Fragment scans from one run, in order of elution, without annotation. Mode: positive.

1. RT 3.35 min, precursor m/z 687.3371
masses = { 167.0836, 171.0794, 185.0940, 189.0924, 212.0997, 217.0851, 229.1556, 230.1615, 288.1192, 309.1521, 343.1957, 440.2520, 441.2468, 516.2087, 534.2180, 535.2226, 619.2706, 687.3336 };
heights = { 9, 8, 9, 7, 11, 15, 100, 12, 17, 10, 15, 54, 14, 13, 14, 7, 27, 7 };

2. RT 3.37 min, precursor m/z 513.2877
masses = { 120.0811, 130.0410, 167.1182, 171.1502, 180.1037, 199.1469, 217.1278, 245.1148, 246.1211, 250.1203, 251.0833, 297.2255, 342.1805, 349.2182, 373.1697, 429.2097, 455.2592, 472.3005 };
heights = { 7, 5, 5, 19, 5, 23, 12, 100, 13, 5, 4, 6, 9, 5, 8, 5, 13, 5 };

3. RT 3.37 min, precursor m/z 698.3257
masses = { 158.9686, 199.1089, 209.1889, 217.0829, 229.1550, 230.1565, 275.1312, 368.1709, 397.1866, 411.1586, 414.1591, 440.2466, 462.2358, 506.2929, 553.3622, 575.3323, 619.3175, 691.3256 };
heights = { 15, 16, 14, 44, 100, 23, 16, 15, 14, 20, 17, 26, 40, 14, 18, 22, 15, 14 };

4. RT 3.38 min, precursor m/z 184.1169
masses = { 76.9972, 143.1035, 144.0004, 159.9697, 161.0984, 162.0993, 179.1069, 184.1153 };
heights = { 18, 4, 14, 33, 18, 19, 15, 100 };

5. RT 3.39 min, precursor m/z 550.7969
masses = { 115.9622, 183.0853, 183.1489, 217.1356, 218.1401, 230.1132, 231.1183, 232.1207, 235.1436, 245.1069, 245.1318, 263.1442, 264.1335, 337.2308, 342.1877, 443.2387, 464.2794, 550.7928 };
heights = { 11, 10, 10, 8, 7, 100, 9, 13, 12, 7, 16, 9, 8, 19, 11, 7, 8, 7 };

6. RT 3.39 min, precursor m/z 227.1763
masses = { 167.9787 };
heights = { 100 };

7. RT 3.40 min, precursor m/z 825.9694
masses = { 186.0855, 191.9558, 229.9239, 236.9603, 266.8959, 285.1043, 293.9108, 337.9044, 376.0482, 455.1794, 488.9067, 530.3524, 559.2249, 560.7840, 579.9446, 581.9293, 792.4036, 825.9708 };
heights = { 10, 10, 13, 10, 8, 9, 10, 9, 11, 11, 9, 10, 9, 9, 12, 12, 12, 100 };

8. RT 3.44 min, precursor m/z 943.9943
masses = { 205.1076, 260.1280, 333.6940, 343.1897, 446.2213, 474.2095, 475.1938, 527.2821, 547.2485, 613.2196, 652.9309, 678.0232, 759.3129, 783.1046, 783.3789, 806.9047, 934.7994, 943.9846 };
heights = { 8, 9, 10, 6, 7, 10, 6, 13, 9, 7, 9, 7, 6, 7, 8, 8, 6, 100 };

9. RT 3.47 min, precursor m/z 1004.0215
masses = { 283.1814, 326.9921, 440.3477, 447.2598, 470.2393, 602.6361, 619.8965, 622.0355, 698.8972, 851.2291, 853.3992, 922.9885, 943.8649, 943.9993, 944.9975 };
heights = { 13, 5, 5, 18, 14, 4, 10, 10, 11, 10, 11, 5, 9, 100, 27 };

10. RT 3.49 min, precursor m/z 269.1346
masses = { 204.0076, 210.0780, 210.9035, 229.0010, 252.2332, 269.1366 };
heights = { 16, 20, 16, 17, 19, 100 };

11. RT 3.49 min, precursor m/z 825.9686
masses = { 198.1175, 199.0119, 235.1190, 245.1266, 245.8903, 266.8828, 274.6946, 276.9360, 339.8787, 427.1786, 449.9199, 527.1812, 621.2952, 693.9635, 695.9171, 708.1804, 754.8873, 825.9715 };
heights = { 9, 11, 10, 10, 31, 9, 9, 10, 9, 9, 13, 14, 11, 10, 20, 11, 9, 100 };

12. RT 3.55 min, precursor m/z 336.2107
masses = { 86.0986, 98.0605, 120.0803, 121.0842, 132.1026, 134.1079, 167.1127, 169.1292, 171.1500, 172.1534, 195.1162, 197.1257, 199.1406, 200.1494, 217.1328, 245.1311, 279.1740, 296.1909 };
heights = { 38, 26, 58, 23, 100, 9, 12, 22, 48, 12, 16, 13, 58, 9, 25, 13, 16, 11 };

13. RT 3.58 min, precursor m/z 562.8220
masses = { 118.0870, 171.1493, 199.1083, 199.1427, 217.1323, 227.1010, 233.1639, 245.1285, 314.1729, 326.1707, 342.1857, 344.1844, 345.1884, 358.2092, 427.2684, 455.2596, 472.2349, 472.2884 };
heights = { 23, 40, 35, 43, 20, 43, 9, 31, 9, 12, 27, 100, 30, 13, 12, 15, 9, 16 };

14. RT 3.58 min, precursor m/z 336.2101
masses = { 120.0814, 132.1033, 171.1554, 195.1095, 199.1403, 217.1273, 246.1287, 279.1741, 279.2691, 281.1723, 290.1522, 314.1912, 331.1122 };
heights = { 100, 46, 16, 25, 16, 10, 8, 23, 6, 10, 5, 15, 17 };

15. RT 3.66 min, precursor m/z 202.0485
masses = { 131.6217, 139.1106, 178.9688, 202.0452 };
heights = { 5, 11, 10, 100 };

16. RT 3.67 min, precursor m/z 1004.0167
masses = { 327.1264, 328.1892, 339.0944, 346.1084, 360.1956, 360.9791, 394.1137, 406.1095, 410.2153, 441.8812, 450.2358, 512.2891, 747.3334, 808.9208, 825.3514, 881.7661, 943.9888, 944.9779 };
heights = { 14, 14, 24, 14, 21, 14, 15, 27, 17, 16, 14, 17, 18, 17, 18, 19, 100, 27 };

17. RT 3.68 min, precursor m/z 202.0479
masses = { 180.9505, 202.0475 };
heights = { 5, 100 };

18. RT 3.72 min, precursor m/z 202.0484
masses = { 131.0525, 131.9551, 134.0414, 202.0511 };
heights = { 4, 4, 14, 100 };

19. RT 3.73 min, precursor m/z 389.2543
masses = { 149.0205, 197.1131, 229.0930, 229.1350, 237.0455, 239.0625, 250.9577, 322.1528, 331.0339, 365.9690, 371.3045, 389.2499 };
heights = { 6, 10, 7, 5, 5, 6, 9, 6, 6, 7, 6, 100 };

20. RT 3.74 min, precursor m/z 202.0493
masses = { 87.0304, 202.0471 };
heights = { 10, 100 };

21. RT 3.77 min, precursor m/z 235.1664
masses = { 230.9142 };
heights = { 100 };

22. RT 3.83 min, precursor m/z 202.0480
masses = { 87.0328, 91.0537, 121.1032, 159.0790, 181.9961, 198.9072, 202.0496 };
heights = { 14, 12, 13, 9, 9, 8, 100 };

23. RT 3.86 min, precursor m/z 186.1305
masses = { 145.1027, 163.1135, 173.0767, 181.1280, 186.1326 };
heights = { 24, 100, 18, 20, 45 };

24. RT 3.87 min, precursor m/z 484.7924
masses = { 86.0893, 132.1056, 170.1367, 197.1254, 198.1197, 200.1106, 247.0339, 279.1675, 298.1776, 345.7166, 369.2557, 395.2639, 396.2766, 397.2537, 438.1583, 438.9702, 473.2667, 474.2709 };
heights = { 39, 100, 35, 38, 31, 36, 35, 35, 93, 41, 53, 44, 77, 79, 50, 36, 71, 39 };

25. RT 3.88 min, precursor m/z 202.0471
masses = { 178.9767, 183.1002, 185.0795, 202.0481 };
heights = { 19, 11, 3, 100 };

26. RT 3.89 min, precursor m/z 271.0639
masses = { 191.0142, 248.8773, 253.0439 };
heights = { 100, 77, 48 };

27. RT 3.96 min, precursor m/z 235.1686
masses = { 99.9908, 120.0780, 176.0779, 193.0065, 205.9975, 217.1095, 229.9927, 230.9949, 235.1687 };
heights = { 10, 16, 12, 8, 12, 14, 15, 14, 100 };

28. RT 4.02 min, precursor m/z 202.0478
masses = { 159.9703, 174.0604, 175.0398, 175.1158, 177.9834, 185.1332, 202.0449 };
heights = { 9, 14, 14, 11, 6, 13, 100 };

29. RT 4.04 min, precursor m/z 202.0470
masses = { 143.0156, 177.9625, 186.1494, 202.0479 };
heights = { 11, 10, 13, 100 };

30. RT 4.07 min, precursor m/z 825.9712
masses = { 245.8958, 246.9181, 266.8795, 298.1918, 307.9049, 339.8930, 360.1942, 381.1434, 449.9154, 463.9366, 581.9394, 583.9172, 594.9090, 693.9661, 707.0703, 762.8781, 764.7839, 811.2111 };
heights = { 95, 59, 69, 90, 90, 63, 84, 70, 71, 58, 59, 96, 58, 100, 88, 62, 51, 69 };

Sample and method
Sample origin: Staphylococcus aureus
Mass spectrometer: maXis
Study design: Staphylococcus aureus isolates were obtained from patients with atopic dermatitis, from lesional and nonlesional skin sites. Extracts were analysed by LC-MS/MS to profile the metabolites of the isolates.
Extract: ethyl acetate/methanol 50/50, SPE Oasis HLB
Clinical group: atopic dermatitis
Material: bacterial isolate extract
Data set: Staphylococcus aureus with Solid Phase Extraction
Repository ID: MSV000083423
